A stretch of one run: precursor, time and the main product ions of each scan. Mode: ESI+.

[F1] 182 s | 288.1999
72.0874 42
84.0867 11
86.1026 50
110.0766 11
116.0757 16
120.0857 12
129.1070 100
132.1061 18
143.1226 31
170.1010 11

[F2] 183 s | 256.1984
84.0876 14
86.1028 11
110.0746 11
120.0858 33
129.1058 7
130.0902 14
220.1734 60
221.1780 8
238.1832 100
239.1877 14

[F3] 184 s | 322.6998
70.0718 32
86.1021 100
110.0762 44
120.0861 28
127.0909 24
129.1068 30
143.1222 51
158.0969 28
175.1237 30
201.1272 50

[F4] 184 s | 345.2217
72.0867 30
84.0864 19
86.1021 48
127.0919 20
129.1069 19
141.1069 29
142.0906 40
169.0998 21
187.1123 100
201.1279 42

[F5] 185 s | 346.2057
72.0871 45
86.1021 71
130.0912 24
132.1064 33
141.1067 35
142.0913 23
169.1012 24
187.1118 73
201.1271 100
247.1325 25

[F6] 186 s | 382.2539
86.1019 17
110.0760 92
120.0858 12
136.0805 20
146.0645 100
173.1330 13
178.1383 24
192.0699 61
223.1589 39
251.1524 11

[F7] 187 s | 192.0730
91.0598 2
118.0698 6
128.0544 50
129.0551 5
132.0491 14
146.0646 100
147.0677 6

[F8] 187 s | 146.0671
91.0604 19
95.0536 3
101.0446 3
105.0493 7
117.0626 9
118.0685 5
128.0542 100
129.0508 35
130.0469 6
146.0646 37

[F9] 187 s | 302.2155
72.0877 40
86.1019 43
110.0761 20
132.0856 34
132.1062 31
143.1229 40
144.0866 21
146.0651 42
159.0967 78
188.0749 100

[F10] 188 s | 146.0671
91.0597 17
95.0550 3
101.0441 4
105.0498 8
117.0621 9
118.0699 7
128.0543 100
129.0510 32
130.0466 4
146.0644 35

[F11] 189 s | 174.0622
91.0603 7
104.0542 12
105.0508 5
117.0622 5
118.0696 9
128.0544 100
129.0510 16
132.0492 38
146.0644 77
147.0682 4

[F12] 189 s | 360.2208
72.0868 71
84.0499 27
86.1023 100
102.0600 52
132.1062 60
143.1219 41
197.1332 75
201.1278 93
229.1216 28
243.1386 100

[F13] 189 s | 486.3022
70.0716 8
86.1022 17
110.0761 6
157.1015 17
157.1382 16
185.0974 15
185.1333 17
215.1432 100
216.1457 12
302.1736 18

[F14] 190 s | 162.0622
89.0443 23
116.0545 100
117.0580 6
134.0646 5
144.0492 74
145.0523 6
154.0452 2
162.0597 79

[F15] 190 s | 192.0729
91.0600 2
118.0698 5
128.0545 47
129.0550 4
132.0493 19
146.0648 100
147.0681 6

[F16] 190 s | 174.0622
91.0601 10
104.0553 12
117.0623 5
118.0704 11
128.0543 100
129.0495 11
130.0712 3
132.0490 36
146.0648 80
147.0672 6

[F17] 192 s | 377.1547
120.0859 2
172.0913 14
198.0710 4
200.0856 6
216.0801 10
243.0916 100
244.0941 13
359.1376 5

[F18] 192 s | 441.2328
120.0858 44
171.0846 12
198.0956 42
246.1166 15
264.1267 45
311.1783 19
357.1839 100
358.1864 24
387.1935 12
405.2055 26

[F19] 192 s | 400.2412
72.0873 19
84.0867 19
86.1023 46
120.0857 17
129.1068 100
143.1226 22
187.1119 19
201.1276 70
215.1436 52
240.1373 30

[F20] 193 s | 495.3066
112.1171 25
129.1436 16
155.1225 36
225.0948 27
350.1778 17
421.2147 36
452.2567 32
466.2724 100
467.2754 36
478.2719 44

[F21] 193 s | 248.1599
84.0864 13
91.0596 9
107.0544 11
112.1171 23
113.0757 12
131.0540 11
155.1226 59
210.0714 14
225.0950 100
226.0981 15

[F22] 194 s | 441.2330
86.1020 36
110.0769 23
120.0862 79
136.0807 29
198.0952 34
246.1184 24
264.1273 63
357.1831 100
358.1866 21
405.2043 55

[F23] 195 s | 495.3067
112.1171 27
129.1436 17
155.1227 39
225.0949 28
350.1779 19
421.2148 40
452.2570 31
466.2724 100
467.2755 34
478.2728 47

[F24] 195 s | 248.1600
84.0869 13
91.0596 9
112.1172 22
113.0761 12
120.0616 10
131.0544 10
155.1227 59
210.0715 16
225.0950 100
226.0983 14

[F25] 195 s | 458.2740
136.0809 17
205.1382 15
206.1218 90
207.1249 14
221.1328 18
222.1167 100
277.1957 17
293.1902 17
441.2413 20
458.2678 75

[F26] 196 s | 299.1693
86.1022 31
103.0596 12
110.0765 22
120.0860 100
130.0692 10
132.0852 20
143.1222 28
159.0965 42
175.1236 9
231.1177 9

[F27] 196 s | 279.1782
69.0761 6
86.1024 100
87.1048 4
107.0542 7
120.0857 64
121.0893 5
131.0542 4
131.1326 4
166.0916 11
225.0942 6

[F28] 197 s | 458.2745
136.0802 18
205.1376 17
206.1217 100
207.1254 15
221.1329 16
222.1166 82
277.1962 16
293.1909 15
441.2407 19
458.2687 61

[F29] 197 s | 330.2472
72.0873 96
86.1021 30
110.0766 7
132.1066 12
171.1539 100
172.1574 8
173.1332 17
185.1683 10
199.1478 15
231.1745 25

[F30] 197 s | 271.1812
84.0863 19
107.0544 100
112.1172 39
113.0770 12
135.0487 19
150.0724 54
155.1228 54
163.0804 18
165.0960 25
191.0744 42

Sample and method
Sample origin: Mus musculus
Acquired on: impact
Preparation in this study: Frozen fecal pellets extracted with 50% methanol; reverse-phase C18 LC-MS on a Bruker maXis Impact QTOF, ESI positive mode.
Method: LC-MS C18 positive ESI, maXis Impact
Health: Chagas disease (infected)
Latitude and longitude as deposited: 32.84 N, 117.26 W
Treatment: Trypanosoma cruzi infection (CL+Luc)
Material: feces
Time: day 17 post-infection
Extract: 50% methanol
Infection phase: post
